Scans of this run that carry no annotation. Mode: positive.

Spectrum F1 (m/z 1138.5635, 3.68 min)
86.096, 12; 136.078, 12; 138.058, 12; 183.148, 23; 191.027, 12; 196.935, 11; 199.084, 10; 207.060, 11; 211.144, 32; 212.153, 14; 213.883, 10; 221.086, 14; 262.167, 10; 284.152, 12; 286.175, 100; 287.177, 11; 290.972, 13; 310.214, 13; 332.207, 10; 385.240, 16; 515.228, 10; 680.326, 11; 684.886, 10; 686.406, 11; 768.242, 11; 790.411, 14; 890.498, 10; 902.801, 11; 920.176, 12; 957.776, 11; 1005.259, 11; 1037.833, 11; 1043.251, 12; 1067.253, 10; 1121.070, 10; 1138.576, 10

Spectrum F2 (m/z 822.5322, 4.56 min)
84.084, 42; 86.098, 42; 88.979, 14; 110.070, 46; 114.091, 41; 120.081, 57; 129.103, 100; 155.043, 14; 159.091, 28; 170.058, 16; 171.114, 27; 183.121, 14; 186.121, 17; 187.073, 15; 188.145, 14; 197.137, 21; 197.164, 17; 201.121, 23; 223.158, 14; 239.147, 22; 244.152, 14; 257.116, 48; 258.144, 19; 313.142, 18; 315.178, 25; 324.220, 19; 328.146, 29; 334.142, 16; 357.208, 20; 370.209, 15; 535.303, 14; 607.653, 15; 645.036, 15; 705.711, 15; 715.818, 16; 798.480, 17

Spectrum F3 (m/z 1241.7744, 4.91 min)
84.079, 16; 86.094, 16; 98.056, 19; 120.083, 27; 126.057, 29; 133.123, 17; 136.073, 34; 138.055, 53; 138.077, 22; 141.102, 24; 144.064, 18; 155.055, 15; 157.099, 17; 159.090, 18; 164.844, 15; 168.065, 31; 186.075, 27; 187.081, 15; 198.120, 16; 204.088, 100; 205.094, 21; 231.108, 20; 243.035, 17; 283.138, 15; 318.149, 16; 353.685, 17; 366.143, 72; 367.142, 26; 368.144, 22; 387.208, 18; 411.236, 15; 597.277, 16; 603.313, 16; 677.612, 17; 815.137, 15; 821.340, 16

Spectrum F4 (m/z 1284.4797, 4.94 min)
88.958, 19; 96.048, 23; 98.067, 21; 110.070, 22; 120.081, 39; 129.103, 22; 136.074, 68; 138.054, 50; 139.055, 23; 169.096, 46; 183.151, 57; 198.122, 28; 204.087, 100; 226.116, 22; 245.128, 27; 268.180, 20; 274.091, 29; 323.174, 23; 350.730, 22; 366.139, 52; 367.149, 21; 367.236, 21; 384.190, 19; 424.669, 22; 430.890, 19; 512.193, 34; 553.200, 21; 553.298, 20; 556.539, 20; 627.670, 19; 649.586, 22; 656.609, 20; 804.016, 19; 862.473, 21; 1202.514, 25; 1280.195, 21

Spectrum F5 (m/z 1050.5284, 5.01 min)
84.044, 22; 85.051, 22; 107.968, 26; 115.088, 34; 120.080, 45; 136.074, 40; 169.097, 75; 183.148, 71; 186.081, 25; 198.126, 24; 202.116, 30; 204.086, 29; 211.146, 63; 226.119, 100; 226.154, 24; 230.116, 25; 233.124, 23; 261.123, 27; 268.165, 27; 299.207, 24; 309.154, 25; 340.180, 45; 357.180, 22; 358.199, 25; 366.148, 23; 396.223, 24; 436.252, 22; 452.280, 22; 453.248, 31; 465.211, 29; 473.234, 23; 500.277, 22; 550.296, 22; 658.361, 22; 729.403, 25; 918.133, 22

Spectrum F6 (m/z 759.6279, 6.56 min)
140.069, 16; 142.933, 13; 144.078, 15; 184.073, 100; 185.085, 12; 197.044, 10; 223.992, 11; 263.089, 14; 288.944, 11; 298.933, 19; 301.202, 10; 311.908, 12; 336.981, 15; 344.928, 13; 386.855, 10; 402.864, 14; 408.783, 12; 424.812, 13; 443.831, 22; 459.142, 10; 480.996, 12; 487.803, 13; 495.039, 15; 514.253, 10; 535.843, 11; 565.962, 17; 581.019, 11; 584.647, 12; 606.163, 11; 608.686, 13; 642.503, 14; 646.672, 11; 657.693, 14; 670.958, 11; 705.826, 13; 744.992, 11

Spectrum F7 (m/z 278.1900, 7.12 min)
50.008, 4; 80.951, 6; 96.940, 5; 100.954, 4; 105.068, 9; 115.967, 5; 119.083, 5; 121.029, 17; 125.034, 7; 128.055, 5; 141.116, 6; 143.102, 5; 149.024, 100; 149.064, 5; 150.027, 21; 155.092, 4; 167.031, 6; 169.872, 4; 175.875, 5; 182.885, 4; 190.081, 5; 191.052, 4; 191.088, 5; 192.098, 5; 192.914, 8; 200.928, 6; 201.044, 6; 203.083, 4; 203.883, 5; 205.106, 6; 205.160, 5; 230.899, 5; 234.128, 4; 237.161, 5; 253.901, 6; 256.899, 5

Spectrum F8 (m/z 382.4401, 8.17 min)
86.097, 13; 106.089, 11; 114.948, 9; 118.968, 9; 122.106, 7; 144.994, 8; 163.113, 9; 163.960, 7; 170.997, 12; 174.985, 10; 177.039, 8; 179.050, 8; 181.160, 11; 184.076, 14; 191.044, 7; 191.088, 7; 193.058, 9; 199.033, 11; 204.150, 10; 212.140, 11; 214.253, 11; 217.058, 13; 236.239, 18; 242.285, 10; 260.856, 8; 262.947, 7; 264.268, 15; 267.749, 7; 287.055, 14; 293.251, 11; 304.832, 10; 311.813, 11; 314.839, 9; 324.327, 7; 342.363, 9; 382.441, 100

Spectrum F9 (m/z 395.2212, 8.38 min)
116.971, 45; 126.981, 15; 131.001, 35; 140.001, 22; 140.982, 17; 141.022, 23; 143.001, 38; 145.014, 21; 148.966, 14; 152.995, 22; 153.022, 26; 157.018, 24; 158.994, 36; 160.994, 15; 162.990, 15; 165.024, 19; 167.038, 24; 170.994, 36; 173.012, 38; 174.991, 100; 176.990, 23; 177.008, 23; 183.048, 18; 185.008, 24; 187.009, 28; 189.007, 64; 199.001, 42; 199.028, 29; 201.022, 18; 203.021, 19; 209.081, 23; 253.079, 19; 332.186, 18; 349.202, 18; 351.182, 14; 367.199, 19

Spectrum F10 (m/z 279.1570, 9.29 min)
53.028, 6; 84.081, 13; 96.083, 8; 112.074, 8; 121.036, 8; 129.070, 7; 141.012, 8; 149.023, 100; 150.026, 22; 173.081, 5; 179.085, 5; 181.080, 6; 187.873, 9; 191.087, 8; 195.101, 6; 201.046, 8; 201.876, 7; 202.048, 7; 202.877, 5; 205.103, 7; 209.896, 8; 215.138, 8; 216.886, 7; 217.164, 6; 218.114, 8; 219.062, 15; 220.882, 10; 221.063, 6; 222.854, 7; 233.134, 8; 234.085, 5; 240.263, 18; 249.121, 5; 257.888, 9; 261.891, 9; 277.265, 6

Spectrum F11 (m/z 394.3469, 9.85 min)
87.047, 10; 95.090, 10; 101.042, 11; 134.096, 22; 134.999, 9; 135.101, 12; 137.133, 15; 138.061, 10; 141.996, 7; 149.026, 8; 151.943, 10; 152.011, 11; 158.083, 20; 158.966, 16; 176.842, 7; 184.070, 7; 191.229, 7; 199.025, 9; 225.089, 9; 226.949, 12; 242.846, 8; 245.231, 10; 250.167, 8; 259.110, 8; 276.128, 9; 293.133, 11; 321.257, 9; 322.249, 12; 326.257, 8; 328.858, 10; 329.114, 8; 333.162, 9; 374.181, 10; 375.162, 8; 386.724, 7; 394.346, 100

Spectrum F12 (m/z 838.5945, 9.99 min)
87.044, 100; 90.977, 21; 99.079, 57; 117.089, 17; 125.096, 17; 145.083, 26; 147.045, 16; 147.093, 21; 157.121, 16; 160.043, 14; 175.131, 29; 176.133, 16; 184.069, 15; 200.125, 15; 203.130, 30; 215.173, 14; 233.171, 40; 235.156, 21; 256.163, 14; 258.161, 19; 261.173, 14; 262.171, 16; 284.722, 15; 286.835, 16; 291.213, 37; 308.235, 15; 312.153, 15; 319.214, 21; 365.105, 14; 383.293, 15; 400.732, 15; 445.167, 14; 493.338, 22; 498.969, 14; 533.326, 21; 558.429, 16

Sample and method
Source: Homo sapiens
Acquired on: maXis
Sample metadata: method: RPLC positive mode, maXis impact HD; material: breast milk
Title: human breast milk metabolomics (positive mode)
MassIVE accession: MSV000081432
